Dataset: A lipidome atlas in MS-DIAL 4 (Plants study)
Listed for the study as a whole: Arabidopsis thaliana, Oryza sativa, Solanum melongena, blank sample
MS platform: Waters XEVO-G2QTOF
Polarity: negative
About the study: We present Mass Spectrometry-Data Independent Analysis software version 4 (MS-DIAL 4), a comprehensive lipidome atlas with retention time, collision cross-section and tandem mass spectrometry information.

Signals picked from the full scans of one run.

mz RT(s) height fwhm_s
695.466 635 4.8e2 2
148.049 635 4.3e2 7
257.822 635 3.6e2 1
130.989 635 2.6e2 1
121.042 635 2.5e2 1
106.042 636 4.1e2 6
257.819 636 3.2e2 1
102.935 636 2.3e2 2
146.966 636 3.7e2 5
693.463 636 3.3e2 3
148.053 637 3.3e2 2
156.981 637 3.0e2 3
197.805 638 3.1e2 1
243.951 638 3.3e2 5
125.035 638 2.8e2 3
134.034 638 2.6e2 5
694.457 638 2.6e2 2
137.009 638 2.6e2 8
695.470 639 3.7e2 2
197.809 639 3.7e2 4
937.528 639 2.4e2 4
245.949 639 3.0e2 4
222.793 640 2.3e2 2
377.276 640 2.6e2 2
124.052 640 4.7e2 8
182.835 640 2.7e2 2
158.887 641 4.2e2 1
221.842 641 3.0e2 3
144.926 641 2.7e2 6
219.849 641 3.0e2 3
113.034 641 2.6e2 2
226.899 641 2.7e2 7
101.935 641 5.0e2 5
255.821 641 3.1e2 3
134.037 641 2.4e2 3
146.969 642 3.6e2 2
485.288 642 2.5e2 2
249.979 642 2.5e2 2
671.455 642 2.8e2 2
101.931 642 2.8e2 2
160.892 642 2.6e2 5
134.034 643 3.0e2 1
124.054 643 6.6e2 1
693.450 643 4.2e2 3
159.976 643 4.4e2 4
231.929 644 5.0e2 3
158.894 644 2.5e2 3
377.272 644 4.5e2 4
150.065 644 3.0e2 2
137.009 644 3.5e2 2
243.956 644 3.3e2 2
182.839 644 3.1e2 5
146.966 645 3.3e2 3
122.038 645 2.8e2 2
124.048 645 6.5e2 2
156.895 645 2.3e2 2
187.941 645 4.6e2 9
123.052 645 2.7e2 1
111.018 645 2.5e2 2
146.963 646 3.2e2 2
671.464 646 2.9e2 8
185.911 646 2.3e2 4
162.894 646 4.1e2 2
125.037 646 4.4e2 2
110.040 646 3.6e2 2
221.844 646 2.8e2 2
102.931 646 2.5e2 2
951.524 646 2.5e2 3
106.041 647 4.6e2 5
110.036 647 3.9e2 4
937.537 647 3.5e2 2
695.471 647 3.4e2 7
881.862 647 3.1e2 4
197.809 647 3.1e2 6
127.055 647 3.4e2 2
159.978 648 5.5e2 5
146.969 648 3.7e2 2
177.864 648 3.6e2 1
148.053 648 3.1e2 6
130.993 648 2.3e2 10
142.880 648 5.4e2 2
150.069 648 3.6e2 3
119.946 648 2.8e2 5
190.891 648 2.9e2 1
180.861 649 2.4e2 3
243.955 649 2.4e2 2
125.033 649 2.8e2 2
669.460 649 2.8e2 2
156.894 649 2.6e2 2
123.057 650 3.9e2 5
226.901 650 3.6e2 2
693.448 651 4.1e2 3
134.037 651 2.9e2 3
160.888 651 2.6e2 3
125.034 651 2.4e2 4
110.032 651 2.7e2 3
320.717 651 2.5e2 5
245.945 652 3.3e2 2
146.965 652 5.3e2 2
485.286 652 4.4e2 4
672.466 653 2.9e2 2
136.051 653 6.0e2 3
110.038 653 3.6e2 4
322.711 653 3.4e2 3
377.269 653 2.9e2 2
144.879 654 6.1e2 2
937.524 654 3.8e2 2
245.950 654 3.8e2 3
951.512 654 3.7e2 1
127.051 654 3.1e2 4
148.050 654 3.0e2 5
485.275 654 2.8e2 2
195.813 654 2.4e2 1
255.816 654 3.3e2 2
111.019 654 2.4e2 2
137.031 654 2.5e2 4
159.975 655 4.2e2 2
197.810 655 3.2e2 2
142.883 655 3.6e2 2
377.276 655 3.5e2 5
124.051 656 5.6e2 3
101.935 656 3.7e2 1
137.009 656 2.5e2 1
245.947 656 3.2e2 5
119.945 656 3.1e2 3
231.935 656 4.5e2 3
671.463 656 2.6e2 1
130.041 657 2.5e2 2
102.933 657 2.4e2 2
359.876 657 2.4e2 2
320.720 657 3.5e2 2
144.920 657 2.5e2 3
219.842 657 2.9e2 3
148.052 657 2.7e2 2
111.018 658 2.6e2 4
937.530 658 2.4e2 3
255.822 658 3.2e2 5
159.973 659 5.8e2 2
146.964 659 3.9e2 4
162.890 659 3.5e2 2
144.880 659 5.5e2 14
187.942 659 4.5e2 5
136.051 659 4.4e2 3
694.454 659 3.2e2 2
669.457 659 2.4e2 5
139.053 659 2.3e2 3
124.048 659 4.3e2 2
122.032 659 4.0e2 2
485.280 659 3.7e2 6
255.826 659 2.3e2 3
125.035 660 3.6e2 3
106.041 660 6.0e2 3
219.840 660 3.2e2 1
257.821 660 2.4e2 1
101.933 660 4.8e2 5
130.994 661 2.6e2 3
136.051 661 4.0e2 3
231.930 661 5.1e2 2
134.036 661 4.2e2 3
695.462 661 5.0e2 2
200.856 661 3.9e2 1
671.472 661 3.7e2 2
112.986 661 2.7e2 4
195.807 662 2.7e2 3
123.054 662 2.6e2 3
199.807 662 3.3e2 1
160.975 662 2.4e2 2
159.975 662 5.6e2 12
219.846 662 2.8e2 2
124.052 663 4.2e2 5
121.038 663 3.0e2 2
106.039 664 3.6e2 7
125.034 664 3.1e2 5
130.042 664 2.7e2 4
148.050 664 2.7e2 5
127.051 664 3.4e2 4
162.893 665 2.5e2 2
137.034 665 2.4e2 3
101.933 665 4.0e2 1
125.037 665 3.2e2 5
197.810 665 4.6e2 2
150.065 665 3.3e2 3
377.276 665 3.0e2 4
195.810 665 2.6e2 5
187.942 666 4.2e2 6
669.455 666 3.3e2 4
190.891 666 2.3e2 3
146.965 666 5.1e2 3
136.052 666 3.2e2 5
101.932 666 2.8e2 2
110.039 666 3.4e2 3
144.922 666 3.5e2 2
146.880 666 2.6e2 3
257.818 666 2.5e2 3
121.041 667 3.6e2 2
122.036 667 2.4e2 2
226.900 667 2.9e2 4
485.281 668 2.9e2 4
142.881 668 4.7e2 5
231.929 668 3.4e2 1
